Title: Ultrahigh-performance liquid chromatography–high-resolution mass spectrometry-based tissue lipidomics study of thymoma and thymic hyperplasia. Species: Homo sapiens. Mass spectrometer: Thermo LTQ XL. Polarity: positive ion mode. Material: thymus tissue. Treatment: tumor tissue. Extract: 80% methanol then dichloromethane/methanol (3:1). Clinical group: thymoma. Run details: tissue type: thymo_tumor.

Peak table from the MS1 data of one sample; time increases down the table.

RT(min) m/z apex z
1.28 400.351 1.6e4 -
1.28 372.292 1.5e4 -
1.28 432.348 1.5e4 -
1.28 464.313 1.5e4 -
1.31 305.264 6.3e4 -
1.31 369.238 1.5e4 -
1.31 120.582 1.4e4 -
1.32 625.531 4.7e4 1
1.32 520.278 4.5e4 1
1.32 504.305 3.6e4 -
1.32 107.073 3.1e4 -
1.32 576.399 1.6e4 -
1.32 417.321 1.6e4 -
1.32 198.728 1.6e4 -
1.32 707.509 1.3e4 -
1.32 282.290 1.3e4 -
1.34 453.166 1.2e5 -
1.34 482.336 7.3e4 1
1.34 482.289 2.5e4 -
1.34 464.309 2.3e4 1
1.34 146.165 2.2e4 -
1.34 483.339 1.8e4 -
1.34 340.393 1.7e4 -
1.34 707.499 1.7e4 1
1.34 353.265 1.6e4 -
1.34 482.364 1.6e4 -
1.35 983.607 8.5e4 1
1.35 989.653 2.3e4 1
1.35 369.310 1.7e4 1
1.37 482.309 4.9e4 -
1.37 296.294 2.8e4 -
1.37 1007.605 1.5e4 -
1.37 546.434 1.3e4 -
1.38 534.353 2.9e4 1
1.40 508.374 4.2e4 -
1.40 504.297 2.1e4 -
1.42 104.107 2.4e4 -
1.42 396.292 1.5e4 1
1.43 302.305 8.4e4 1
1.43 175.001 3.2e4 -
1.43 283.274 1.8e4 -
1.43 482.310 1.5e4 -
1.43 346.330 1.3e4 -
1.43 308.294 1.2e4 -
1.45 104.108 2.0e4 -
1.45 628.191 1.7e4 1
1.46 102.127 1.4e5 -
1.46 460.268 1.2e5 1
1.46 538.384 1.3e4 1
1.48 498.354 2.8e4 1
1.48 216.063 1.5e4 -
1.50 426.466 1.2e5 1
1.51 116.070 1.3e5 -
1.51 113.107 1.2e5 -
1.51 115.122 6.8e4 -
1.51 482.418 2.6e4 1
1.55 456.404 6.9e4 1
1.55 725.518 1.3e4 2
1.56 356.326 1.2e4 -
1.58 182.103 1.7e4 -
1.58 703.505 1.5e4 2
1.60 358.276 2.1e4 1
1.60 468.343 1.9e4 1
1.62 111.091 8.8e4 -
1.63 130.086 2.1e4 -
1.63 681.492 2.0e4 2
1.63 116.106 1.9e4 -
1.65 477.378 5.6e4 1
1.65 659.479 4.3e4 2
1.65 145.169 3.9e4 -
1.65 184.180 2.6e4 -
1.65 116.143 2.1e4 -
1.65 436.340 1.7e4 1
1.67 130.158 2.3e4 -
1.69 311.013 3.0e4 -
1.69 637.466 2.8e4 2
1.69 250.956 1.9e4 -
1.72 355.331 4.7e4 1
1.72 565.565 3.4e4 1
1.72 311.305 2.3e4 -
1.72 615.453 1.9e4 2
1.72 447.325 1.7e4 1
1.74 344.261 3.4e4 1
1.76 492.351 3.0e4 1
1.78 118.086 1.3e5 -
1.78 301.321 7.4e4 1
1.78 306.276 5.4e4 1
1.79 578.417 9.4e4 1
1.79 615.578 2.9e4 1
1.79 105.042 2.9e4 -
1.79 1156.049 1.4e4 1
1.81 552.401 9.2e4 1
1.81 348.265 7.7e4 1
1.81 641.593 5.4e4 1
1.81 592.575 3.4e4 1
1.81 1182.064 1.6e4 1
1.83 365.313 6.6e4 1
1.83 591.580 2.0e4 -
1.86 391.283 1.3e5 1
1.86 309.290 7.7e4 1
1.86 571.427 1.8e4 2
1.86 473.339 1.8e4 1
1.89 549.414 1.6e4 2
1.91 355.367 2.1e4 1
1.95 527.401 1.3e4 2
1.96 419.336 1.6e4 -
1.98 490.424 1.0e5 1
2.00 763.562 2.6e4 1
2.00 376.341 2.2e4 1
2.00 681.593 2.2e4 1
2.00 747.589 2.2e4 1
2.00 381.296 1.6e4 -
2.02 741.580 3.3e4 1
2.02 429.278 2.8e4 1
2.02 742.633 1.7e4 1
2.03 142.026 3.9e4 -
2.03 489.335 1.6e4 1
2.07 770.666 4.8e4 1
2.07 632.453 2.6e4 1
2.09 368.425 1.3e5 1
2.11 118.086 1.1e5 -
2.11 300.271 1.4e4 -
2.12 115.122 1.0e5 -
2.12 177.033 9.4e4 -
2.12 111.091 8.7e4 -
2.14 355.331 3.9e4 1
2.14 904.691 1.3e4 1
2.16 460.268 2.7e4 -
2.22 115.122 1.1e5 -
2.22 860.663 1.4e4 1
2.24 132.101 1.3e5 -
2.25 104.106 1.3e5 -
2.27 106.965 1.5e4 -
2.27 103.850 1.4e4 -
2.31 130.158 2.1e4 -
2.31 816.638 1.4e4 1
2.37 504.358 4.1e4 1
2.37 476.326 1.3e4 1
2.40 132.101 1.2e5 -
2.40 118.086 1.1e5 -
2.40 111.091 1.0e5 -
2.40 195.122 1.3e4 -
2.40 772.611 1.3e4 1
2.48 728.585 1.4e4 1
2.50 132.101 1.2e5 -
2.55 670.465 3.0e4 1
2.57 111.091 1.1e5 -
2.57 177.033 1.0e5 1
2.57 125.107 2.1e4 -
2.57 143.154 2.1e4 -
2.59 684.559 1.4e4 1
2.61 118.086 9.9e4 -
2.63 355.331 1.2e4 1
2.65 115.122 1.2e5 -
2.67 111.091 1.0e5 -
2.70 177.033 1.1e5 -
2.70 241.252 9.0e4 1
2.70 283.299 7.5e4 1
2.70 267.982 1.2e4 -
2.72 115.122 1.2e5 -
2.72 111.091 1.0e5 -
2.72 324.216 2.1e4 -
2.72 516.424 2.0e4 1
2.76 309.315 2.1e4 1
2.76 464.371 1.6e4 1
2.78 118.086 9.8e4 -
2.78 104.106 8.7e4 -
2.78 266.284 3.8e4 -
2.82 186.043 1.3e4 -
2.82 596.507 1.2e4 1
2.86 383.362 6.9e4 1
2.86 774.561 1.6e4 1
2.86 800.577 1.3e4 1
2.86 772.545 1.2e4 1
2.88 475.356 4.1e4 1
2.88 330.336 2.5e4 1
2.88 167.012 1.9e4 -
2.88 372.292 1.8e4 1
2.88 132.076 1.4e4 -
2.89 713.621 1.7e4 1
2.91 623.644 1.3e5 1
2.91 360.323 3.1e4 1
2.93 312.326 1.1e5 1
2.93 355.367 4.1e4 1
2.95 383.398 2.6e4 1
2.95 798.562 1.7e4 1
2.95 606.447 1.3e4 1
2.98 311.305 6.6e4 1
3.00 884.540 1.4e4 1
3.02 416.420 1.6e4 1
3.06 560.501 1.6e4 1
3.08 115.122 1.2e5 -
3.12 177.033 1.0e5 -
3.14 111.091 1.0e5 -
3.14 145.169 4.9e4 -
3.23 538.384 2.2e4 1
3.27 115.122 1.2e5 -
3.27 118.086 9.4e4 -
3.29 177.033 9.9e4 -
3.29 111.091 9.6e4 -
